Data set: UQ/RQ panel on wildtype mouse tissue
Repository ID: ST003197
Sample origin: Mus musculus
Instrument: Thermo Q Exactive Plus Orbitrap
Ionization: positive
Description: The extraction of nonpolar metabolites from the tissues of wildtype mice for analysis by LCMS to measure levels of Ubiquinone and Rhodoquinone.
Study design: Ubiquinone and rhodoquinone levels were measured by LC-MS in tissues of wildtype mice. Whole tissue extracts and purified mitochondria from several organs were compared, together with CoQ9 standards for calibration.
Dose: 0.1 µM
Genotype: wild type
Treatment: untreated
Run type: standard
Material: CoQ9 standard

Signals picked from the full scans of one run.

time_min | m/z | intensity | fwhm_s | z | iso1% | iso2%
4.42 | 866.2 | 1.4e4 | 6 | - | - | -
4.42 | 640.6 | 1.3e4 | 5 | - | - | -
4.42 | 888.8 | 1.3e4 | 10 | - | - | -
4.42 | 981.7 | 1.0e4 | 7 | - | - | -
4.42 | 646.7 | 9.0e3 | 10 | - | - | -
4.43 | 770.6 | 2.0e4 | 30 | - | - | -
4.43 | 731.6 | 2.0e4 | 8 | - | - | -
4.43 | 968.7 | 1.4e4 | 25 | - | - | -
4.43 | 617.5 | 1.2e4 | 6 | - | - | -
4.43 | 617.9 | 1.1e4 | 2 | - | - | -
4.43 | 763.6 | 1.1e4 | 4 | - | - | -
4.43 | 862.7 | 1.1e4 | 8 | - | - | -
4.44 | 780.7 | 2.2e4 | 10 | 1 | 63 | -
4.44 | 710.5 | 2.2e4 | 3 | 1 | 56 | -
4.44 | 703.6 | 2.1e4 | 6 | - | - | -
4.44 | 764.7 | 2.1e4 | 6 | 1 | 52 | -
4.44 | 638.6 | 1.9e4 | 5 | 1 | 33 | -
4.44 | 923.2 | 1.8e4 | 6 | - | - | -
4.44 | 684.6 | 1.6e4 | 3 | - | - | -
4.44 | 711.5 | 1.6e4 | 5 | - | - | -
4.44 | 681.6 | 1.6e4 | 12 | - | - | -
4.44 | 695.6 | 1.4e4 | 18 | - | - | -
4.44 | 737.6 | 1.3e4 | 15 | - | - | -
4.44 | 677.0 | 1.3e4 | 7 | - | - | -
4.44 | 605.5 | 1.2e4 | 10 | - | - | -
4.44 | 767.7 | 1.0e4 | 12 | - | - | -
4.45 | 678.6 | 2.8e4 | 14 | - | - | -
4.45 | 645.5 | 1.5e4 | 4 | - | - | -
4.45 | 640.6 | 1.1e4 | 4 | - | - | -
4.46 | 632.6 | 2.1e4 | 4 | - | - | -
4.46 | 674.5 | 1.6e4 | 15 | - | - | -
4.46 | 607.6 | 1.2e4 | 6 | - | - | -
4.46 | 668.6 | 1.2e4 | 5 | - | - | -
4.46 | 655.0 | 8.6e3 | 7 | - | - | -
4.47 | 630.6 | 2.5e4 | 7 | - | - | -
4.47 | 657.5 | 2.4e4 | 19 | - | - | -
4.47 | 741.6 | 1.6e4 | 13 | - | - | -
4.47 | 604.6 | 1.6e4 | 7 | - | - | -
4.47 | 693.6 | 1.1e4 | 10 | - | - | -
4.47 | 834.7 | 1.1e4 | 10 | - | - | -
4.48 | 637.6 | 1.0e4 | 7 | - | - | -
4.49 | 625.4 | 2.2e4 | 2 | - | - | -
4.50 | 794.7 | 3.4e4 | 11 | 1 | 43 | -
4.50 | 871.2 | 3.1e4 | 3 | - | - | -
4.50 | 873.2 | 2.9e4 | 2 | 1 | 66 | -
4.50 | 872.2 | 2.9e4 | 2 | - | - | -
4.50 | 852.7 | 2.4e4 | 13 | - | - | -
4.50 | 634.6 | 2.1e4 | 9 | 1 | 53 | -
4.50 | 736.6 | 2.1e4 | 19 | - | - | -
4.50 | 764.7 | 1.8e4 | 4 | - | - | -
4.50 | 899.7 | 1.6e4 | 7 | - | - | -
4.50 | 631.6 | 1.5e4 | 9 | - | - | -
4.50 | 704.6 | 1.2e4 | 6 | - | - | -
4.50 | 713.1 | 8.9e3 | 4 | - | - | -
4.51 | 686.6 | 3.1e4 | 10 | - | - | -
4.51 | 608.5 | 2.9e4 | 9 | - | - | -
4.51 | 694.6 | 2.9e4 | 13 | - | - | -
4.51 | 692.6 | 2.8e4 | 6 | - | - | -
4.51 | 888.7 | 2.7e4 | 6 | - | - | -
4.51 | 758.6 | 2.2e4 | 15 | - | - | -
4.51 | 743.6 | 1.9e4 | 17 | - | - | -
4.51 | 958.7 | 1.6e4 | 10 | - | - | -
4.51 | 679.6 | 1.3e4 | 14 | - | - | -
4.51 | 851.6 | 1.3e4 | 7 | - | - | -
4.51 | 606.5 | 1.2e4 | 9 | - | - | -
4.51 | 726.6 | 9.4e3 | 6 | - | - | -
4.51 | 665.6 | 9.0e3 | 16 | - | - | -
4.52 | 757.6 | 2.8e4 | 7 | - | - | -
4.52 | 695.4 | 2.7e4 | 4 | - | - | -
4.52 | 789.6 | 2.7e4 | 13 | - | - | -
4.52 | 740.5 | 2.4e4 | 2 | 1 | 62 | -
4.52 | 776.6 | 1.8e4 | 4 | - | - | -
4.52 | 718.6 | 1.3e4 | 5 | - | - | -
4.52 | 633.0 | 9.8e3 | 12 | - | - | -
4.53 | 830.6 | 3.1e4 | 6 | 1 | 68 | -
4.53 | 774.6 | 1.9e4 | 6 | - | - | -
4.53 | 862.7 | 1.5e4 | 7 | - | - | -
4.53 | 602.5 | 1.3e4 | 9 | - | - | -
4.53 | 992.8 | 8.7e3 | 7 | - | - | -
4.54 | 750.7 | 3.7e4 | 8 | 1 | 45 | -
4.54 | 644.5 | 3.5e4 | 15 | - | - | -
4.54 | 703.4 | 3.3e4 | 10 | - | - | -
4.54 | 610.6 | 3.2e4 | 14 | 1 | 59 | -
4.54 | 613.6 | 2.8e4 | 7 | - | - | -
4.54 | 648.6 | 2.6e4 | 8 | 1 | 54 | -
4.54 | 853.7 | 2.1e4 | 5 | - | - | -
4.54 | 716.6 | 2.0e4 | 14 | - | - | -
4.54 | 694.5 | 1.8e4 | 4 | - | - | -
4.54 | 996.8 | 1.8e4 | 6 | 1 | 62 | -
4.54 | 630.8 | 1.7e4 | 4 | - | - | -
4.54 | 717.5 | 1.6e4 | 6 | - | - | -
4.54 | 878.7 | 1.6e4 | 17 | - | - | -
4.54 | 727.6 | 1.5e4 | 15 | - | - | -
4.54 | 698.8 | 1.5e4 | 15 | - | - | -
4.54 | 611.3 | 1.4e4 | 6 | - | - | -
4.54 | 826.7 | 1.0e4 | 6 | - | - | -
4.54 | 725.5 | 9.6e3 | 4 | - | - | -
4.54 | 980.8 | 9.4e3 | 6 | - | - | -
4.54 | 688.2 | 9.0e3 | 2 | - | - | -
4.55 | 673.5 | 3.0e4 | 9 | - | - | -
4.55 | 696.6 | 1.4e4 | 11 | - | - | -
4.55 | 684.6 | 1.1e4 | 8 | - | - | -
4.55 | 675.6 | 9.3e3 | 7 | - | - | -
4.56 | 700.6 | 2.4e4 | 9 | - | - | -
4.56 | 730.3 | 2.1e4 | 3 | - | - | -
4.56 | 715.6 | 2.0e4 | 9 | - | - | -
4.56 | 652.6 | 1.3e4 | 4 | - | - | -
4.56 | 641.5 | 1.2e4 | 3 | - | - | -
4.56 | 983.7 | 9.3e3 | 7 | - | - | -
4.56 | 765.5 | 8.4e3 | 8 | - | - | -
4.56 | 669.0 | 8.3e3 | 6 | - | - | -
4.57 | 706.6 | 4.1e4 | 7 | 1 | 61 | -
4.57 | 720.6 | 1.3e4 | 8 | - | - | -
4.57 | 668.6 | 1.2e4 | 9 | - | - | -
4.57 | 669.6 | 9.4e3 | 15 | - | - | -
4.58 | 857.7 | 2.7e4 | 32 | - | - | -
4.58 | 953.7 | 2.5e4 | 10 | 1 | 83 | -
4.58 | 724.5 | 2.4e4 | 4 | - | - | -
4.58 | 757.6 | 1.7e4 | 4 | - | - | -
4.58 | 682.8 | 1.6e4 | 7 | - | - | -
4.58 | 640.6 | 8.2e3 | 8 | - | - | -
4.59 | 866.7 | 4.2e4 | 28 | - | - | -
4.59 | 630.6 | 3.1e4 | 16 | - | - | -
4.59 | 813.6 | 2.9e4 | 29 | - | - | -
4.59 | 700.6 | 2.2e4 | 5 | 1 | 60 | -
4.59 | 630.7 | 2.0e4 | 4 | - | - | -
4.59 | 859.7 | 1.8e4 | 26 | - | - | -
4.59 | 732.6 | 1.5e4 | 6 | - | - | -
4.59 | 878.7 | 1.4e4 | 7 | - | - | -
4.59 | 703.5 | 1.1e4 | 4 | - | - | -
4.59 | 748.7 | 1.0e4 | 9 | - | - | -
4.59 | 666.8 | 9.7e3 | 15 | - | - | -
4.60 | 692.5 | 4.2e4 | 3 | - | - | -
4.60 | 730.6 | 2.0e4 | 17 | - | - | -
4.60 | 790.7 | 1.8e4 | 4 | 1 | 60 | -
4.60 | 902.7 | 1.6e4 | 27 | - | - | -
4.60 | 674.6 | 1.5e4 | 6 | - | - | -
4.60 | 616.7 | 1.4e4 | 2 | 1 | 61 | -
4.60 | 643.5 | 1.3e4 | 8 | - | - | -
4.60 | 729.6 | 1.3e4 | 6 | - | - | -
4.60 | 638.6 | 9.9e3 | 7 | - | - | -
4.61 | 822.7 | 3.0e4 | 7 | - | - | -
4.61 | 810.6 | 2.2e4 | 41 | - | - | -
4.61 | 650.6 | 2.1e4 | 5 | - | - | -
4.61 | 645.5 | 1.7e4 | 13 | - | - | -
4.61 | 622.6 | 1.5e4 | 4 | - | - | -
4.61 | 676.6 | 1.5e4 | 6 | - | - | -
4.61 | 625.6 | 1.3e4 | 3 | 1 | 47 | -
4.61 | 900.7 | 1.2e4 | 11 | - | - | -
4.61 | 704.6 | 8.5e3 | 3 | - | - | -
4.62 | 786.6 | 2.6e4 | 25 | - | - | -
4.62 | 778.7 | 2.6e4 | 12 | 1 | 65 | -
4.62 | 858.7 | 2.3e4 | 17 | - | - | -
4.62 | 727.6 | 1.6e4 | 4 | - | - | -
4.62 | 698.7 | 1.4e4 | 4 | - | - | -
4.62 | 817.6 | 1.4e4 | 6 | - | - | -
4.62 | 848.7 | 1.3e4 | 7 | - | - | -
4.62 | 667.6 | 1.2e4 | 7 | - | - | -
4.62 | 626.6 | 9.4e3 | 3 | - | - | -
4.62 | 638.7 | 8.9e3 | 4 | - | - | -
4.62 | 854.7 | 8.8e3 | 5 | - | - | -
4.63 | 839.6 | 2.2e4 | 40 | - | - | -
4.64 | 688.6 | 2.9e4 | 6 | 1 | 41 | 29
4.64 | 631.6 | 1.8e4 | 16 | - | - | -
4.65 | 628.5 | 3.2e4 | 2 | - | - | -
4.65 | 864.7 | 2.3e4 | 11 | - | - | -
4.65 | 714.6 | 2.3e4 | 7 | - | - | -
4.65 | 728.6 | 2.1e4 | 12 | - | - | -
4.65 | 783.6 | 2.0e4 | 10 | - | - | -
4.65 | 729.6 | 1.8e4 | 4 | - | - | -
4.65 | 969.7 | 1.5e4 | 30 | - | - | -
4.66 | 890.7 | 2.7e4 | 10 | - | - | -
4.66 | 880.7 | 2.6e4 | 6 | - | - | -
4.66 | 746.7 | 2.5e4 | 5 | 1 | 40 | -
4.66 | 719.5 | 2.0e4 | 7 | - | - | -
4.66 | 704.5 | 1.4e4 | 15 | - | - | -
4.66 | 900.8 | 1.4e4 | 7 | - | - | -
4.66 | 798.7 | 1.1e4 | 4 | - | - | -
4.67 | 766.5 | 3.7e4 | 15 | 1 | 55 | -
4.67 | 929.7 | 3.6e4 | 17 | 1 | 48 | -
4.67 | 924.8 | 3.1e4 | 123 | - | - | -
4.67 | 663.1 | 3.1e4 | 4 | - | - | -
4.67 | 945.2 | 3.1e4 | 2 | - | - | -
4.67 | 629.6 | 2.5e4 | 5 | - | - | -
4.67 | 804.7 | 1.7e4 | 4 | - | - | -
4.67 | 971.7 | 1.6e4 | 13 | - | - | -
4.68 | 904.7 | 2.6e4 | 7 | - | - | -
4.68 | 717.4 | 1.8e4 | 4 | - | - | -
4.69 | 790.6 | 2.1e4 | 9 | - | - | -
4.69 | 639.4 | 1.9e4 | 5 | - | - | -
4.69 | 845.4 | 1.9e4 | 3 | - | - | -
4.69 | 853.7 | 1.9e4 | 5 | - | - | -
4.69 | 749.5 | 1.8e4 | 8 | - | - | -
4.69 | 959.7 | 1.8e4 | 8 | - | - | -
4.69 | 821.6 | 1.7e4 | 6 | - | - | -
4.70 | 765.4 | 4.2e4 | 4 | - | - | -
4.70 | 712.9 | 4.1e4 | 3 | - | - | -
4.70 | 681.3 | 3.9e4 | 2 | - | - | -
4.70 | 664.8 | 3.7e4 | 3 | - | - | -
4.70 | 681.7 | 3.1e4 | 3 | - | - | -
4.70 | 756.3 | 3.0e4 | 4 | 1 | 55 | -
4.70 | 633.4 | 2.9e4 | 4 | - | - | -
4.70 | 836.7 | 2.8e4 | 8 | - | - | -
4.70 | 841.7 | 2.7e4 | 5 | 1 | 86 | -
4.70 | 877.7 | 2.4e4 | 5 | - | - | -
4.70 | 857.3 | 2.3e4 | 4 | - | - | -
4.70 | 812.4 | 2.2e4 | 7 | - | - | -
4.70 | 662.9 | 2.1e4 | 5 | - | - | -
4.70 | 711.9 | 1.9e4 | 3 | - | - | -
4.70 | 827.7 | 1.8e4 | 12 | - | - | -
4.70 | 606.4 | 1.8e4 | 4 | - | - | -
4.70 | 747.6 | 1.7e4 | 10 | - | - | -
4.70 | 743.6 | 1.7e4 | 7 | - | - | -
4.70 | 825.7 | 1.6e4 | 12 | - | - | -
4.70 | 826.6 | 1.4e4 | 9 | - | - | -
4.70 | 651.5 | 1.2e4 | 7 | - | - | -
4.71 | 951.7 | 4.0e4 | 5 | - | - | -
4.71 | 941.7 | 3.8e4 | 65 | - | - | -
4.71 | 940.7 | 3.6e4 | 9 | - | - | -
4.71 | 713.4 | 3.5e4 | 6 | 1 | 49 | -
4.71 | 662.4 | 3.3e4 | 5 | - | - | -
4.71 | 670.4 | 3.1e4 | 5 | - | - | -
4.71 | 664.0 | 3.1e4 | 4 | 1 | 49 | -
4.71 | 769.4 | 2.9e4 | 4 | - | - | -
4.71 | 777.6 | 2.8e4 | 9 | - | - | -
4.71 | 819.6 | 2.6e4 | 7 | - | - | -
4.71 | 780.6 | 2.4e4 | 9 | - | - | -
4.71 | 855.3 | 2.3e4 | 4 | - | - | -
4.71 | 605.4 | 2.3e4 | 15 | 1 | 35 | -
4.71 | 619.4 | 2.0e4 | 10 | - | - | -
4.71 | 611.4 | 2.0e4 | 9 | - | - | -
4.71 | 948.7 | 1.9e4 | 7 | - | - | -
4.71 | 817.5 | 1.8e4 | 8 | - | - | -
4.71 | 957.7 | 1.8e4 | 13 | - | - | -
4.71 | 970.7 | 1.7e4 | 20 | - | - | -
4.71 | 824.4 | 1.7e4 | 4 | - | - | -
4.71 | 671.7 | 1.6e4 | 5 | - | - | -
4.71 | 852.4 | 1.5e4 | 5 | - | - | -
4.71 | 812.6 | 1.4e4 | 12 | - | - | -
4.71 | 851.6 | 1.4e4 | 12 | - | - | -
4.72 | 681.2 | 4.0e4 | 4 | - | - | -
4.72 | 980.8 | 2.5e4 | 4 | - | - | -
4.72 | 926.8 | 2.4e4 | 8 | - | - | -
4.72 | 629.5 | 2.1e4 | 20 | - | - | -
4.72 | 967.7 | 1.9e4 | 9 | - | - | -
4.72 | 823.6 | 1.5e4 | 9 | - | - | -
4.72 | 602.5 | 1.0e4 | 10 | - | - | -
4.72 | 756.5 | 9.6e3 | 4 | - | - | -
4.73 | 828.7 | 3.1e4 | 4 | 1 | 52 | -
4.73 | 841.7 | 3.0e4 | 29 | 1 | 75 | -
4.73 | 628.5 | 2.8e4 | 7 | - | - | -
4.73 | 820.6 | 2.4e4 | 7 | - | - | -
4.73 | 796.5 | 2.2e4 | 9 | 1 | 70 | -
4.73 | 712.5 | 1.8e4 | 3 | - | - | -
4.74 | 791.6 | 2.2e4 | 9 | - | - | -
4.74 | 753.6 | 1.9e4 | 5 | - | - | -
4.74 | 675.5 | 1.9e4 | 18 | - | - | -
4.74 | 781.6 | 1.5e4 | 7 | - | - | -
4.75 | 843.7 | 2.6e4 | 55 | - | - | -
4.75 | 600.5 | 2.6e4 | 4 | - | - | -
4.75 | 761.6 | 2.4e4 | 6 | - | - | -
4.75 | 888.8 | 2.2e4 | 25 | - | - | -
4.75 | 760.2 | 1.8e4 | 2 | - | - | -
4.75 | 757.6 | 1.8e4 | 4 | - | - | -
4.75 | 657.5 | 1.7e4 | 10 | - | - | -
4.75 | 816.7 | 1.4e4 | 12 | - | - | -
4.75 | 720.6 | 1.2e4 | 7 | - | - | -
4.75 | 762.2 | 9.7e3 | 2 | - | - | -
4.76 | 658.6 | 4.0e4 | 5 | 1 | 54 | -
4.76 | 730.6 | 1.7e4 | 8 | - | - | -
4.76 | 856.7 | 1.5e4 | 5 | - | - | -
4.76 | 806.4 | 1.4e4 | 9 | - | - | -
4.76 | 695.5 | 1.3e4 | 4 | - | - | -
4.76 | 650.6 | 1.0e4 | 9 | - | - | -
4.77 | 624.6 | 4.0e4 | 6 | 1 | 40 | -
4.77 | 756.6 | 1.4e4 | 6 | - | - | -
4.77 | 722.7 | 1.3e4 | 8 | 1 | 67 | -
4.77 | 742.6 | 1.3e4 | 10 | - | - | -
4.77 | 807.6 | 1.2e4 | 4 | - | - | -
4.77 | 687.5 | 1.1e4 | 11 | - | - | -
4.77 | 678.6 | 1.0e4 | 3 | - | - | -
4.77 | 924.3 | 8.7e3 | 6 | - | - | -
4.79 | 850.7 | 2.9e4 | 20 | 1 | 58 | -
4.79 | 632.7 | 1.7e4 | 4 | - | - | -
4.79 | 689.5 | 1.5e4 | 16 | - | - | -
4.79 | 782.7 | 1.4e4 | 6 | - | - | -
4.79 | 834.6 | 1.4e4 | 9 | - | - | -
4.79 | 714.7 | 1.4e4 | 6 | - | - | -
4.79 | 727.6 | 1.2e4 | 19 | - | - | -
4.79 | 696.6 | 1.0e4 | 4 | - | - | -
4.79 | 876.8 | 1.0e4 | 9 | - | - | -
4.80 | 748.7 | 4.1e4 | 6 | 1 | 61 | -
4.80 | 646.6 | 2.7e4 | 3 | - | - | -
4.80 | 716.7 | 2.0e4 | 3 | 1 | 55 | -
4.80 | 699.6 | 1.7e4 | 5 | 1 | 59 | -
4.80 | 694.7 | 1.1e4 | 13 | - | - | -
4.81 | 677.5 | 2.6e4 | 18 | - | - | -
4.81 | 668.6 | 1.6e4 | 7 | - | - | -
4.81 | 774.7 | 1.4e4 | 2 | - | - | -
4.81 | 683.5 | 1.4e4 | 6 | - | - | -
4.81 | 684.6 | 1.3e4 | 2 | - | - | -
4.81 | 694.5 | 1.3e4 | 7 | - | - | -
4.81 | 674.5 | 1.2e4 | 8 | - | - | -
4.81 | 878.7 | 1.2e4 | 3 | - | - | -
4.82 | 611.6 | 3.8e4 | 5 | - | - | -
4.82 | 624.6 | 3.4e4 | 4 | - | - | -
4.82 | 806.7 | 2.3e4 | 6 | - | - | -
4.82 | 616.5 | 2.3e4 | 30 | - | - | -
4.82 | 862.7 | 1.5e4 | 5 | - | - | -
4.82 | 780.7 | 9.1e3 | 7 | - | - | -
4.83 | 628.5 | 3.4e4 | 7 | - | - | -
4.83 | 636.6 | 2.0e4 | 14 | - | - | -
4.83 | 609.6 | 1.6e4 | 6 | - | - | -
4.83 | 808.6 | 8.8e3 | 6 | - | - | -
4.83 | 875.7 | 8.7e3 | 6 | - | - | -
4.84 | 848.7 | 2.6e4 | 4 | 1 | 67 | -
4.84 | 853.6 | 1.3e4 | 11 | - | - | -
4.84 | 696.6 | 1.3e4 | 4 | - | - | -
4.84 | 822.7 | 8.9e3 | 10 | - | - | -
4.85 | 619.5 | 2.1e4 | 6 | 1 | 48 | -
4.85 | 864.7 | 1.5e4 | 18 | - | - | -
4.85 | 640.6 | 1.3e4 | 7 | - | - | -
4.85 | 958.7 | 9.1e3 | 6 | - | - | -
4.86 | 672.6 | 3.1e4 | 4 | 1 | 59 | -
4.86 | 651.6 | 2.6e4 | 5 | 1 | 43 | -
4.86 | 671.5 | 2.3e4 | 41 | - | - | -
4.86 | 842.7 | 2.2e4 | 25 | - | - | -
4.86 | 629.5 | 1.8e4 | 6 | - | - | -
4.86 | 847.6 | 1.8e4 | 10 | - | - | -
4.86 | 955.7 | 1.7e4 | 27 | - | - | -
4.86 | 641.6 | 1.2e4 | 8 | - | - | -
4.86 | 714.6 | 1.2e4 | 18 | 1 | 68 | -
4.86 | 682.8 | 1.1e4 | 4 | - | - | -
4.86 | 637.6 | 1.0e4 | 12 | - | - | -
4.86 | 900.8 | 1.0e4 | 6 | - | - | -
4.86 | 618.6 | 9.3e3 | 14 | - | - | -
4.87 | 730.7 | 2.0e4 | 4 | 1 | 56 | -
4.87 | 769.6 | 1.3e4 | 17 | - | - | -
4.88 | 601.5 | 1.6e4 | 12 | - | - | -
4.89 | 786.6 | 1.7e4 | 17 | - | - | -
4.89 | 713.6 | 1.2e4 | 17 | - | - | -
4.89 | 834.6 | 1.1e4 | 11 | - | - | -
4.89 | 961.7 | 1.1e4 | 4 | - | - | -
4.89 | 798.7 | 1.0e4 | 6 | - | - | -
4.89 | 693.7 | 8.6e3 | 12 | - | - | -
4.90 | 762.7 | 2.0e4 | 7 | 1 | 53 | -
4.90 | 804.7 | 2.0e4 | 2 | - | - | -
4.90 | 778.7 | 1.0e4 | 7 | - | - | -
4.91 | 628.5 | 2.6e4 | 4 | 1 | 57 | -
4.91 | 964.8 | 1.9e4 | 5 | - | - | -
4.91 | 696.7 | 1.0e4 | 4 | - | - | -
4.91 | 708.6 | 1.0e4 | 6 | - | - | -
4.92 | 605.5 | 2.5e4 | 12 | 1 | 19 | -
4.92 | 787.6 | 1.8e4 | 6 | - | - | -
4.92 | 609.6 | 1.7e4 | 9 | - | - | -
4.92 | 646.8 | 1.4e4 | 10 | - | - | -
4.92 | 719.5 | 1.4e4 | 12 | - | - | -
4.92 | 671.6 | 1.2e4 | 11 | - | - | -
4.93 | 628.5 | 3.8e4 | 7 | 1 | 39 | -
4.93 | 890.8 | 1.6e4 | 49 | - | - | -
4.93 | 718.6 | 1.2e4 | 3 | - | - | -
4.94 | 820.7 | 1.6e4 | 15 | 1 | 57 | -
4.94 | 601.5 | 1.5e4 | 15 | - | - | -
4.94 | 834.7 | 1.5e4 | 10 | - | - | -
4.94 | 743.6 | 8.7e3 | 15 | - | - | -
4.95 | 665.6 | 3.0e4 | 4 | - | - | -
4.95 | 864.3 | 2.2e4 | 3 | - | - | -
4.95 | 653.6 | 1.6e4 | 7 | - | - | -
4.95 | 633.5 | 1.5e4 | 6 | - | - | -
4.95 | 878.8 | 1.3e4 | 7 | - | - | -
4.95 | 982.8 | 1.1e4 | 4 | - | - | -
4.95 | 717.6 | 1.1e4 | 11 | - | - | -
4.95 | 646.5 | 1.0e4 | 11 | - | - | -
4.95 | 757.6 | 1.0e4 | 15 | - | - | -
4.95 | 776.2 | 9.6e3 | 2 | - | - | -
4.95 | 803.6 | 9.5e3 | 5 | - | - | -
4.95 | 802.6 | 9.1e3 | 4 | - | - | -
4.96 | 926.7 | 2.1e4 | 74 | - | - | -
4.96 | 854.6 | 1.3e4 | 17 | - | - | -
4.96 | 606.5 | 1.1e4 | 6 | - | - | -
4.97 | 766.5 | 2.6e4 | 13 | - | - | -
4.97 | 601.5 | 2.1e4 | 4 | - | - | -
4.97 | 660.5 | 1.8e4 | 66 | - | - | -
4.97 | 818.6 | 1.7e4 | 7 | - | - | -
4.97 | 952.7 | 1.3e4 | 31 | - | - | -
4.97 | 765.5 | 1.2e4 | 11 | - | - | -
4.97 | 848.7 | 1.2e4 | 9 | - | - | -
4.97 | 645.5 | 1.1e4 | 6 | - | - | -
4.97 | 832.6 | 1.1e4 | 8 | - | - | -
4.97 | 768.6 | 9.2e3 | 10 | - | - | -
4.98 | 652.6 | 4.0e4 | 6 | - | - | -
4.98 | 718.4 | 3.9e4 | 5 | 1 | 24 | 27
4.98 | 672.5 | 2.5e4 | 96 | - | - | -
4.98 | 969.7 | 1.6e4 | 44 | - | - | -
4.98 | 764.7 | 1.4e4 | 20 | - | - | -
4.98 | 666.6 | 1.3e4 | 17 | - | - | -
4.98 | 692.6 | 1.2e4 | 6 | - | - | -
4.98 | 700.5 | 1.1e4 | 17 | - | - | -
4.98 | 817.5 | 8.6e3 | 18 | - | - | -
4.99 | 684.4 | 3.5e4 | 6 | - | - | -
